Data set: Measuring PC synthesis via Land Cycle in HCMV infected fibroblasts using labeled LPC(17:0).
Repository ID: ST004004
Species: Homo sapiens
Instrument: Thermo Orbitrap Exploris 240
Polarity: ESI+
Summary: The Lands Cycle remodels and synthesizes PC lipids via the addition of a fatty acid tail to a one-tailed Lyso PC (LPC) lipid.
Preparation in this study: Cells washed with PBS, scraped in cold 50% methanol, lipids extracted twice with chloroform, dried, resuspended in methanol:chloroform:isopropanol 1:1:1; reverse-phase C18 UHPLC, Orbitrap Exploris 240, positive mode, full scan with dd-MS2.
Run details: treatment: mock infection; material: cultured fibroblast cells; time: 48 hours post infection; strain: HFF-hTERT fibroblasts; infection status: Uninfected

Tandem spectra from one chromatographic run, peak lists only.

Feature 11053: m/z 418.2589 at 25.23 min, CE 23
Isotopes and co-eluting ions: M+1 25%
# > 60 %
228.967 231.041 269.798 197.043 177.872 258.276
# 25–60 %
209.037 219.802 295.198 102.126

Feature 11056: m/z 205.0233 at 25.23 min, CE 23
# > 60 %
205.023
# 5–25 %
202.089 88.978 175.831 176.991

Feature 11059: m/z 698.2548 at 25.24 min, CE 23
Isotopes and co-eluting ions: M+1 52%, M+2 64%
# > 60 %
228.960
# 25–60 %
202.089 667.649 295.102 88.978 279.781 684.887 145.054 278.925 230.170

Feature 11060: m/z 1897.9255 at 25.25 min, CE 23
# > 60 %
1306.745 228.963 673.784 1463.697 1278.017 889.156 246.297 437.430 1174.813

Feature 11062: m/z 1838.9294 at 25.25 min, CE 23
# > 60 %
202.089 1237.206 866.712 337.629 701.965 158.602 372.133 821.932 290.179 784.761

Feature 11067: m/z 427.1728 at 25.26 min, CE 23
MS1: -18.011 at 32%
# > 60 %
427.173
# 25–60 %
202.089 407.056
# 5–25 %
64.064 213.871 76.010 196.947

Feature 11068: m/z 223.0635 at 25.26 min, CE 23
# > 60 %
223.063
# 5–25 %
59.030

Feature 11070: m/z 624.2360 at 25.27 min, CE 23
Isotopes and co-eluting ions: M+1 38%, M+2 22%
# > 60 %
529.819 84.073 563.253 199.937 262.938 175.203 419.337 327.721 408.196

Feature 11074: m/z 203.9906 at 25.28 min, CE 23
# > 60 %
203.991
# 5–25 %
90.056 74.073 65.017 57.023 63.032

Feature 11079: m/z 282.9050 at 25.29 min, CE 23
# > 60 %
228.966 272.192 189.167 191.142 227.812

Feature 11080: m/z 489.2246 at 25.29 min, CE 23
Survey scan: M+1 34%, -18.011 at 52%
# > 60 %
92.098 299.059 115.851 344.102 241.216 62.962 341.709 55.010

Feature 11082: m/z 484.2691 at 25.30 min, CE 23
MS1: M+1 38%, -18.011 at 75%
# > 60 %
484.275
# 25–60 %
81.887 297.262 334.294 136.057 279.170 74.041 385.857

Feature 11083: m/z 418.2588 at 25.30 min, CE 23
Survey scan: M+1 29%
# > 60 %
144.819 270.749 113.932 162.032

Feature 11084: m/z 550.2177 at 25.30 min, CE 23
# > 60 %
465.934 186.943 233.732 277.327 151.939

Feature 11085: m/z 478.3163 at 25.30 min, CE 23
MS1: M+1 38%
# > 60 %
190.052 382.004 279.340 349.382 168.075 113.920 128.081 273.120 192.984

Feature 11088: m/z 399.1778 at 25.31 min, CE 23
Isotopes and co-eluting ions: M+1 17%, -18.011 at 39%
# > 60 %
399.177
# ≤ 5 %
202.089 341.027 321.340 92.953 83.900

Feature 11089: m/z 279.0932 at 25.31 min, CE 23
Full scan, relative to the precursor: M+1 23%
# > 60 %
279.093
# 5–25 %
191.869 59.023 189.902 185.775 153.116 168.170

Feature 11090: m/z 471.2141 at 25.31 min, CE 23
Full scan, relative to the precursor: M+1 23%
# > 60 %
471.215
# 25–60 %
228.972
# 5–25 %
417.741 83.996

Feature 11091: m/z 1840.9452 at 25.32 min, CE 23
# > 60 %
228.963 202.089
# 25–60 %
417.747 1079.767 191.801 403.048 171.886 262.327 180.423 316.978

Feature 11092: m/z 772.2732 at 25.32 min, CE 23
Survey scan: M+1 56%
# > 60 %
202.089 80.948
# 25–60 %
567.549 127.126 375.731 294.272

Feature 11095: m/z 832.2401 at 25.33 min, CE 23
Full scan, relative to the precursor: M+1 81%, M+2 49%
# > 60 %
355.070
# 25–60 %
299.061
# 5–25 %
202.089 281.051 239.095 359.027 415.037 429.088 221.084 88.978

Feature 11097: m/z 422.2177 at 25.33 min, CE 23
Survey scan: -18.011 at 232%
# > 60 %
228.970
# 25–60 %
397.458 305.382 334.206 159.949 228.956 280.805 78.034 121.941

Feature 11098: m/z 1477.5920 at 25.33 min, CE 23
# > 60 %
1241.678 1196.631 187.003 1364.170 319.795 496.508 375.847 618.125 632.696 313.111

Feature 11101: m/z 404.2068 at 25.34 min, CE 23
# > 60 %
173.112 129.029 88.978 93.012 106.036 105.982 181.146

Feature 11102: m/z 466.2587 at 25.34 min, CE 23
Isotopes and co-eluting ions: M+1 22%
# > 60 %
272.785 228.969 89.100 185.773 271.142 138.827

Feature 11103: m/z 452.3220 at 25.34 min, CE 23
# > 60 %
228.961
# 25–60 %
228.976 269.839 298.819 140.018

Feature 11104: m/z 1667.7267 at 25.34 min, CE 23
# > 60 %
158.550 230.966 1012.402 156.445

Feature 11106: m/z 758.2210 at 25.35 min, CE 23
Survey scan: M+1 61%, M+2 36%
# > 60 %
299.062
# 25–60 %
503.108 429.088 355.070 359.028 415.037 281.050
# 5–25 %
239.095 149.045 167.055

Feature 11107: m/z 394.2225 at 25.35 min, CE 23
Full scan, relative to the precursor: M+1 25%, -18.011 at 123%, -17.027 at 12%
# > 60 %
58.659 62.039 285.390 136.647 66.161 250.299 90.176 152.814

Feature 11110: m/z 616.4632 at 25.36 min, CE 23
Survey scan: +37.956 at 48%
# > 60 %
103.963 248.947 70.034 504.416

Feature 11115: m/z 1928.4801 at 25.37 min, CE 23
# > 60 %
228.959 228.974 202.089
# 25–60 %
197.150 371.196 234.410 1817.510 216.933 274.965 573.785

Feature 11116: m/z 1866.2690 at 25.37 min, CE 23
# > 60 %
202.077
# 5–25 %
151.757 968.692 507.653 883.407 578.251 246.773 286.437 165.421 672.151

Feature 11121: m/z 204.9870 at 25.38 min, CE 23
# > 60 %
204.987 202.078
# 5–25 %
88.978 168.952 57.896 120.157

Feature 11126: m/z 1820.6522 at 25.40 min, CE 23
# > 60 %
202.078
# 25–60 %
1476.167
# 5–25 %
228.964 1066.394 431.221 614.405 1240.724 157.368 238.655 777.956

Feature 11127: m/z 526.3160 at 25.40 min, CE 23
# > 60 %
202.077
# 5–25 %
254.113 56.931 505.216 222.994 98.116 58.900 427.704 77.975 57.916

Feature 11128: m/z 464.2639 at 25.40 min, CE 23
# > 60 %
202.078
# 5–25 %
174.832 446.915 341.076 362.085 263.993 131.022 190.816 222.186 357.898

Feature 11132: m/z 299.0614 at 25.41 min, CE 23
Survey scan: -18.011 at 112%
# > 60 %
202.078
# 25–60 %
225.128
# 5–25 %
254.886 259.783

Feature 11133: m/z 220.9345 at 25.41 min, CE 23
# > 60 %
90.977 202.078
# 5–25 %
114.039 114.990 61.089

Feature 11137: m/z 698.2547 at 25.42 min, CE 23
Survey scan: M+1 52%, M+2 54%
# > 60 %
228.958 228.974 88.978
# 25–60 %
221.084 295.104 596.539 478.453 369.122 201.791 191.203

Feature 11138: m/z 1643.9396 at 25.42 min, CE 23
# > 60 %
228.959 1177.969 199.945 168.495 228.971 1447.454 1432.857

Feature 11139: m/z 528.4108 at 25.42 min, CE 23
# > 60 %
228.965
# 25–60 %
121.949 144.161 415.360 202.020 338.893
# 5–25 %
214.747 60.077

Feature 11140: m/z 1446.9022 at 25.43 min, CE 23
# > 60 %
874.988 364.726 219.205 572.147 677.097

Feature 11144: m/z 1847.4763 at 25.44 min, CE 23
# > 60 %
228.971
# 25–60 %
705.510 195.713 189.030 363.059 163.862
# 5–25 %
188.382

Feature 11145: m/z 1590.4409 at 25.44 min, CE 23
# > 60 %
228.959
# 25–60 %
228.975 465.782

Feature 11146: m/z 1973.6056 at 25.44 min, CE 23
# > 60 %
1500.556 375.862 790.030 252.800 843.834

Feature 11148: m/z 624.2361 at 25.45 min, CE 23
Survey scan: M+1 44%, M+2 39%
# > 60 %
294.759 204.959 347.926 108.109 78.003

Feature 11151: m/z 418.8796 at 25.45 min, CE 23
# > 60 %
177.175 219.990 184.055 88.978 337.836 372.974 126.890

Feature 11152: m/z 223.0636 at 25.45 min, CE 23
# > 60 %
223.064
# 25–60 %
202.090

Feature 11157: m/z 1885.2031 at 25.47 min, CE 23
# > 60 %
228.971
# 25–60 %
228.956 1144.196 920.132 1774.565 1280.599 237.348 647.574 160.000 546.888

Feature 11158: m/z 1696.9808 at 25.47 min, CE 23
# > 60 %
202.089 169.902 444.102 422.484 456.316 595.297 153.226

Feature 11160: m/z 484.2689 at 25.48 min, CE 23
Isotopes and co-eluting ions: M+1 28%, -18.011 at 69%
# > 60 %
484.275
# 25–60 %
248.144 143.073 102.890 316.813 229.230
# 5–25 %
167.883

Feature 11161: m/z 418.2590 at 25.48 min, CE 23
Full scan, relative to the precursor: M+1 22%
# > 60 %
228.968 87.044 61.984 80.113 64.055 118.135 62.947 232.979 145.833

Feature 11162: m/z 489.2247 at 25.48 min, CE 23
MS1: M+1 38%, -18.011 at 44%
# > 60 %
489.225
# 5–25 %
228.967
# ≤ 5 %
85.109 180.922 238.027 78.900 85.120 66.983 231.796 201.076

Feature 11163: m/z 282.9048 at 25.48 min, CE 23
# > 60 %
65.985 162.151

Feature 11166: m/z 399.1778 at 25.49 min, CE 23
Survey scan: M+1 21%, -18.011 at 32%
# > 60 %
399.178
# ≤ 5 %
91.889 156.867 344.751 101.108

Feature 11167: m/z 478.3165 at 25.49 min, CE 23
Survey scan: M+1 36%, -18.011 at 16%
# > 60 %
202.089
# 25–60 %
205.926 88.978 61.958

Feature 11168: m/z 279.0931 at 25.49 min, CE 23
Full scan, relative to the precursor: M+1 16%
# > 60 %
279.093
# 5–25 %
202.089
# ≤ 5 %
89.898 137.899 101.909

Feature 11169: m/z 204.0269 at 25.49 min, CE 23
# > 60 %
204.027
# 5–25 %
88.978 82.098 171.814 179.034 155.155

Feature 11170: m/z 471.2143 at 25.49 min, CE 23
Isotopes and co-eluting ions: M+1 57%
# > 60 %
471.213
# 25–60 %
202.090
# 5–25 %
456.011 172.930 295.842 392.131 187.237 202.219 103.143 132.105

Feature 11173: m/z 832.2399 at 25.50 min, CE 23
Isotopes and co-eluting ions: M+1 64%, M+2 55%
# > 60 %
355.070
# 25–60 %
299.063
# 5–25 %
429.089 415.037 221.085 281.052 359.028 591.723 448.371 515.758

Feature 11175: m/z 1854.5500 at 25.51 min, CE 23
# > 60 %
1374.446 1494.627 292.139 1709.922 164.261 992.418 466.135 1217.554 563.808 325.686

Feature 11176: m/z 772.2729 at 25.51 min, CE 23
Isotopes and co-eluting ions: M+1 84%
# > 60 %
608.931 481.704 113.073 404.018 322.295 258.128 347.305

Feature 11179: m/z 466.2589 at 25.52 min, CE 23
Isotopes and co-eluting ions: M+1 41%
# > 60 %
228.964 281.242 178.054 93.105 132.102 223.839 84.895 82.880 98.875 80.003

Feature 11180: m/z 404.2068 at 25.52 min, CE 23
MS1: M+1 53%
# > 60 %
120.535 215.534 142.283 304.908 65.274 71.037 61.632 58.526 55.761 112.680

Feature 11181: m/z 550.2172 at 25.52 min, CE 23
# > 60 %
77.044 444.992 181.871 248.804 77.905 205.144

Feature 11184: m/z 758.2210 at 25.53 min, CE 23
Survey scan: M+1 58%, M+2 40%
# > 60 %
299.062 503.106
# 25–60 %
429.088 415.037 355.071 359.028 281.051
# 5–25 %
239.095 221.084 225.043

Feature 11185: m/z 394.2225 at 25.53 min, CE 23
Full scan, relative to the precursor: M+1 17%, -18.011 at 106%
# > 60 %
343.912 106.034 58.955 55.928 336.298 121.148 72.057 103.890 360.431 132.061

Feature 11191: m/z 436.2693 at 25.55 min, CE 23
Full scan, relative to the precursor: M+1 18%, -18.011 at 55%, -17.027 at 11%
# > 60 %
202.090 265.989
# 25–60 %
175.928 317.068

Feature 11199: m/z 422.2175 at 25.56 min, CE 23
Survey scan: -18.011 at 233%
# > 60 %
228.968 407.948 332.785 240.254
# 25–60 %
146.090

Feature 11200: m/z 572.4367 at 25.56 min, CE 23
# > 60 %
202.089
# 25–60 %
424.670 75.898 204.142 86.897 543.168

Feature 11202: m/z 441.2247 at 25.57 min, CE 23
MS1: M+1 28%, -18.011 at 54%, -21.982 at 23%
# > 60 %
441.225
# 5–25 %
228.967
# ≤ 5 %
64.046 226.888 74.007

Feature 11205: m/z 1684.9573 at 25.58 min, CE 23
# > 60 %
202.090 1432.688 228.971 267.951 1037.103 181.867 528.410 1434.943 481.184 495.148

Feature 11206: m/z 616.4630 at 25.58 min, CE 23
# > 60 %
277.778 386.126 433.023 88.978 195.955 532.976 81.986 67.943 160.066

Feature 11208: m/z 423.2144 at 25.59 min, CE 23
# > 60 %
423.214
# 5–25 %
228.967 217.798 400.149 257.825 107.848 414.437 73.003

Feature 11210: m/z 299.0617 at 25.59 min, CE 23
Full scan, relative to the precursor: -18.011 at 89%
# > 60 %
225.127 299.061 130.862 175.931 92.099 284.988
# 25–60 %
100.103 103.894 56.998

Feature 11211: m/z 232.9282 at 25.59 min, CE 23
# > 60 %
71.017 88.978 146.959

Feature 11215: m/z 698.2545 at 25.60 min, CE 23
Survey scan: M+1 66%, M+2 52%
# > 60 %
295.103 221.085 239.094 369.123 114.893 122.114
# 25–60 %
127.014

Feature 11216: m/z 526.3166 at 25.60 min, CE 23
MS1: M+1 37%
# > 60 %
93.974 88.978 98.068 96.890 222.896 190.917 203.071

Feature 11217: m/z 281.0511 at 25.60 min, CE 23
# > 60 %
281.052 202.089
# 25–60 %
233.872 254.059 126.048

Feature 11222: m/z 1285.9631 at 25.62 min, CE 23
# > 60 %
228.965
# 25–60 %
362.829 303.758 344.873 263.161 762.010 284.853 228.109

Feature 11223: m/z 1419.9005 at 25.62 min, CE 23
# > 60 %
228.968
# 25–60 %
202.089 490.714 238.157 1345.906 878.673 455.835
# 5–25 %
314.937 908.074 206.254

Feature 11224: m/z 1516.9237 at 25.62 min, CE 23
# > 60 %
1231.232 949.331 236.298 544.072 505.882 214.405

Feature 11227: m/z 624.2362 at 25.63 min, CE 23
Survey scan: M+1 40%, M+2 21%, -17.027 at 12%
# > 60 %
447.849 69.885 392.958 237.824 214.881 71.007 176.177

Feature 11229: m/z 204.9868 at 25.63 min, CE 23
# > 60 %
204.987
# 5–25 %
88.978 51.918 182.787

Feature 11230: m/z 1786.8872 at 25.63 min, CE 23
# > 60 %
202.078
# 5–25 %
1644.442 187.911 674.721 1357.152 1488.378 1062.540 1765.307 1487.308 610.456

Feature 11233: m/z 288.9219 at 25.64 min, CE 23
# > 60 %
202.078
# 25–60 %
220.935
# 5–25 %
228.967 56.039 71.932 230.192 128.929 224.739

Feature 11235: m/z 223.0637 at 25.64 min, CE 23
# > 60 %
223.063 202.078
# 5–25 %
60.064 63.000 119.861

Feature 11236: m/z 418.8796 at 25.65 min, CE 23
# > 60 %
202.078
# 5–25 %
164.927 343.383 407.113 396.461 118.962 345.976 186.147 115.015 109.116

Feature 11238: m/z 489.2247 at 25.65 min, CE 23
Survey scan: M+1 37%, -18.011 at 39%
# > 60 %
489.226
# 25–60 %
202.078
# 5–25 %
228.969 400.986 407.130 78.013 69.998 195.191

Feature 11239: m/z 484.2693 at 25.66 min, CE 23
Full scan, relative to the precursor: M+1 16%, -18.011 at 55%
# > 60 %
202.078 484.274
# 5–25 %
417.122 145.960 188.906 461.689 244.204 168.022

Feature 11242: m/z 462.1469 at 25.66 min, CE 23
# > 60 %
202.078
# 5–25 %
50.313 156.446 239.456 54.205 131.454 79.509 108.436 268.038 56.171

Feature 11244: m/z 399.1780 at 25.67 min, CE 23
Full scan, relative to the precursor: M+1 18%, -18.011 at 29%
# > 60 %
399.178
# 5–25 %
202.078
# ≤ 5 %
81.020 213.072 137.106 57.085 175.795 131.147 266.932

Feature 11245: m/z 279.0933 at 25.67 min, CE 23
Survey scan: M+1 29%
# > 60 %
279.093
# 5–25 %
202.078
# ≤ 5 %
133.123 69.965 88.897 147.095 87.973

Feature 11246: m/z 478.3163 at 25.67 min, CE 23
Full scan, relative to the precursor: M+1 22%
# > 60 %
202.078
# 25–60 %
228.965
# 5–25 %
406.030 187.057

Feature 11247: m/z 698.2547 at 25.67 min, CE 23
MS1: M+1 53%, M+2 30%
# > 60 %
202.078
# 5–25 %
80.948 229.127 197.856 255.922

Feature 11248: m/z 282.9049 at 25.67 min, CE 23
# > 60 %
202.077
# 5–25 %
79.749 65.219 205.821 227.866 55.404 114.647 226.295 176.337 136.500

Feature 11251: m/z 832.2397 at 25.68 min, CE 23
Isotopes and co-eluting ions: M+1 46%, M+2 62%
# > 60 %
355.070
# 25–60 %
299.062
# 5–25 %
281.051 415.039 221.085 239.094 429.090 503.108 588.538 224.834

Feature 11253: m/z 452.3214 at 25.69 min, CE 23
# > 60 %
229.930 405.215 146.876 102.076 132.151

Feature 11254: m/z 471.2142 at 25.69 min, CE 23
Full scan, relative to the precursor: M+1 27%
# > 60 %
471.214
# 5–25 %
67.993 60.908 89.035 210.169 338.012

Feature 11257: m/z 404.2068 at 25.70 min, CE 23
# > 60 %
202.090 228.963
# 25–60 %
276.136 56.055 238.141 88.978 199.177 256.087 305.894 213.788

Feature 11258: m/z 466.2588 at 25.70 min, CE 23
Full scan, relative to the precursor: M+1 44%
# > 60 %
202.090 228.968 138.087
# 25–60 %
221.063 113.135 260.794 278.080

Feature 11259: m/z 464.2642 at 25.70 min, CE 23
# > 60 %
228.971
# 25–60 %
56.911 458.707
# 5–25 %
69.084 361.732 120.984 307.048

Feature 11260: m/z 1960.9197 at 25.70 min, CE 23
# > 60 %
202.089 471.302 468.891 1647.848
# 25–60 %
318.127 738.816 275.234 471.417 323.765 290.850

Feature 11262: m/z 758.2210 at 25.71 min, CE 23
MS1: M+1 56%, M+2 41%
# > 60 %
299.061
# 25–60 %
503.107 429.088 281.051 355.070 415.036 359.028
# 5–25 %
239.095 221.085 167.056

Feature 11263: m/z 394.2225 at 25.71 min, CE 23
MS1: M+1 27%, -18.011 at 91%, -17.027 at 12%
# > 60 %
58.645 116.174 72.767 330.283 237.574 58.562

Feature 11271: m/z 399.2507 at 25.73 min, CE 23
# > 60 %
228.971
# 5–25 %
309.714 80.923 112.989 154.855 74.017

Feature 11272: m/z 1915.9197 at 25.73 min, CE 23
# > 60 %
202.089 162.737 998.069 255.025 330.110
# 25–60 %
734.743 337.229 304.558 416.481 313.385

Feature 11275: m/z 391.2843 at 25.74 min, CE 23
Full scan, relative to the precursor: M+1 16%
# > 60 %
144.088 88.979 117.859 242.966 94.944

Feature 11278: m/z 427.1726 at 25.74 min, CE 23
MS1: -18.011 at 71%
# > 60 %
427.173
# 5–25 %
194.167 254.979 142.884 184.775 105.033

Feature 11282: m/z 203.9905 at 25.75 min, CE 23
# > 60 %
203.991
# 5–25 %
56.008 50.043 163.912 190.240 178.118 73.889

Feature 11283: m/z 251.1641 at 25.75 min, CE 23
# > 60 %
251.164 228.966
# 25–60 %
135.081
# 5–25 %
79.096 169.823 124.014 157.812

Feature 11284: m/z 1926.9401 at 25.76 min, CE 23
# > 60 %
1196.630 374.218 964.057 830.415 338.010 858.198 756.425 202.104

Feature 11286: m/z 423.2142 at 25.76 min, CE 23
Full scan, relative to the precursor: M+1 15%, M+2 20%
# > 60 %
423.214
# 5–25 %
228.969 383.710 169.200 369.451 212.156
# ≤ 5 %
195.992

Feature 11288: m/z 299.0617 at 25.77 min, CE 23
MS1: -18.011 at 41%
# > 60 %
228.974 228.958
# 25–60 %
235.052 268.196 208.183 218.148

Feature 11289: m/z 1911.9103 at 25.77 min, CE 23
# > 60 %
202.089 375.829
# 25–60 %
1774.468 851.369 749.319 152.671 861.711 153.320 154.282

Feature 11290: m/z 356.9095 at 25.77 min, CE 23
# > 60 %
75.946 282.268 212.263 181.096 142.034

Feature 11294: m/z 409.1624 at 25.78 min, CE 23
# > 60 %
409.164
# 25–60 %
318.792 388.843 162.129 336.857 88.978

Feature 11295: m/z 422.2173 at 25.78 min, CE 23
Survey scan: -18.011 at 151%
# > 60 %
228.971 96.060 151.142 63.041
